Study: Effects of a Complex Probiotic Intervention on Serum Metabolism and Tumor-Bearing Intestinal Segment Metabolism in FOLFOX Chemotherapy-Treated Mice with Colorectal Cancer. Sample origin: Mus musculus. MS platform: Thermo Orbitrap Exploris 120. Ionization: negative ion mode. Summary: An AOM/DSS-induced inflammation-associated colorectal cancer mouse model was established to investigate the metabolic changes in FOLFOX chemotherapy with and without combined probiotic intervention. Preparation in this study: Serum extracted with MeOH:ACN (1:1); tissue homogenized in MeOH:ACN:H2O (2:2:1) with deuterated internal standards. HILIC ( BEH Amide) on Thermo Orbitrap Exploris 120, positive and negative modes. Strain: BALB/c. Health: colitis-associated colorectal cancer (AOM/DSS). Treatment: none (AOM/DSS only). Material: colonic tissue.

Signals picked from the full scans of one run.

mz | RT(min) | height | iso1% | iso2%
275.031 | 1.68 | 3.2e5 | - | -
228.027 | 1.68 | 2.8e5 | - | -
546.391 | 1.68 | 2.6e5 | - | -
158.082 | 1.68 | 2.5e5 | - | -
248.012 | 1.68 | 2.4e5 | - | -
143.991 | 1.68 | 2.3e5 | - | -
213.087 | 1.68 | 2.0e5 | - | -
820.618 | 1.68 | 1.9e5 | - | -
404.184 | 1.68 | 1.8e5 | - | -
211.027 | 1.69 | 1.8e6 | - | -
115.040 | 1.69 | 1.2e6 | - | -
853.605 | 1.69 | 1.2e6 | 61 | 18
382.080 | 1.69 | 1.1e6 | - | -
84.620 | 1.69 | 6.2e5 | - | -
253.049 | 1.69 | 6.1e5 | - | -
364.069 | 1.69 | 5.3e5 | - | -
790.569 | 1.69 | 4.9e5 | 59 | -
892.620 | 1.69 | 4.0e5 | 47 | -
148.043 | 1.69 | 3.7e5 | - | -
822.511 | 1.69 | 2.8e5 | 55 | -
272.055 | 1.69 | 2.5e5 | - | -
381.114 | 1.69 | 2.4e5 | - | -
849.530 | 1.69 | 2.2e5 | - | -
226.030 | 1.69 | 2.1e5 | - | -
368.101 | 1.69 | 2.0e5 | - | -
881.636 | 1.69 | 1.9e5 | - | -
838.485 | 1.69 | 1.9e5 | - | -
789.610 | 1.70 | 1.5e6 | 46 | 9
787.595 | 1.70 | 9.6e5 | 46 | -
289.066 | 1.70 | 8.0e5 | - | -
327.134 | 1.70 | 7.7e5 | 17 | -
453.153 | 1.70 | 7.2e5 | - | -
735.519 | 1.70 | 5.9e5 | 62 | -
762.540 | 1.70 | 5.2e5 | - | -
440.274 | 1.70 | 2.6e5 | - | -
81.949 | 1.70 | 2.2e5 | - | -
88.012 | 1.70 | 1.9e5 | - | -
187.097 | 1.70 | 1.9e5 | - | -
723.518 | 1.70 | 1.7e5 | - | -
178.050 | 1.71 | 1.3e6 | - | -
763.553 | 1.71 | 1.1e6 | - | -
272.040 | 1.71 | 5.3e5 | - | -
837.595 | 1.71 | 3.2e5 | 47 | -
154.050 | 1.71 | 3.1e5 | - | -
84.951 | 1.71 | 2.5e5 | - | -
602.299 | 1.71 | 2.5e5 | - | -
248.077 | 1.71 | 2.4e5 | - | -
629.318 | 1.71 | 2.3e5 | - | -
775.595 | 1.71 | 2.0e5 | - | -
161.035 | 1.71 | 1.7e5 | - | -
361.124 | 1.72 | 1.4e6 | - | -
155.001 | 1.72 | 1.2e6 | - | -
800.589 | 1.72 | 1.1e6 | 55 | 20
518.359 | 1.72 | 9.3e5 | 32 | -
843.584 | 1.72 | 5.0e5 | 56 | -
805.599 | 1.72 | 4.7e5 | 43 | 39
325.097 | 1.72 | 4.3e5 | - | -
84.732 | 1.72 | 3.6e5 | - | -
687.545 | 1.72 | 3.3e5 | - | -
786.574 | 1.72 | 3.0e5 | - | -
859.556 | 1.72 | 2.9e5 | 56 | -
875.573 | 1.72 | 2.4e5 | 66 | -
841.570 | 1.72 | 1.9e5 | - | -
759.563 | 1.73 | 1.8e6 | 45 | -
84.620 | 1.73 | 9.2e5 | - | -
82.961 | 1.73 | 8.7e5 | - | -
327.092 | 1.73 | 7.5e5 | - | -
303.001 | 1.73 | 6.8e5 | - | -
803.589 | 1.73 | 5.3e5 | 54 | -
112.971 | 1.73 | 4.7e5 | - | -
184.007 | 1.73 | 4.7e5 | - | -
113.024 | 1.73 | 4.5e5 | - | -
366.134 | 1.73 | 3.8e5 | - | -
566.378 | 1.73 | 3.4e5 | - | -
630.378 | 1.73 | 2.9e5 | - | -
428.157 | 1.73 | 1.9e5 | - | -
325.062 | 1.73 | 1.8e5 | - | -
146.027 | 1.74 | 1.2e6 | - | -
492.344 | 1.74 | 8.8e5 | 27 | -
850.572 | 1.74 | 8.3e5 | 57 | -
747.563 | 1.74 | 8.2e5 | 44 | -
392.181 | 1.74 | 7.3e5 | - | -
322.022 | 1.74 | 4.6e5 | - | -
209.066 | 1.74 | 4.6e5 | - | -
979.628 | 1.74 | 3.3e5 | 59 | -
305.123 | 1.74 | 3.3e5 | - | -
616.327 | 1.74 | 3.1e5 | - | -
929.514 | 1.74 | 2.8e5 | - | -
750.539 | 1.74 | 2.7e5 | - | -
273.169 | 1.74 | 2.7e5 | - | -
632.321 | 1.74 | 2.5e5 | - | -
340.033 | 1.75 | 2.3e6 | - | -
70.030 | 1.75 | 2.2e6 | - | -
120.012 | 1.75 | 2.1e6 | - | -
162.022 | 1.75 | 1.2e6 | - | -
626.344 | 1.75 | 9.4e5 | 63 | 18
733.547 | 1.75 | 7.3e5 | 41 | -
339.049 | 1.75 | 6.3e5 | - | -
578.300 | 1.75 | 5.9e5 | 35 | 29
590.311 | 1.75 | 5.7e5 | - | -
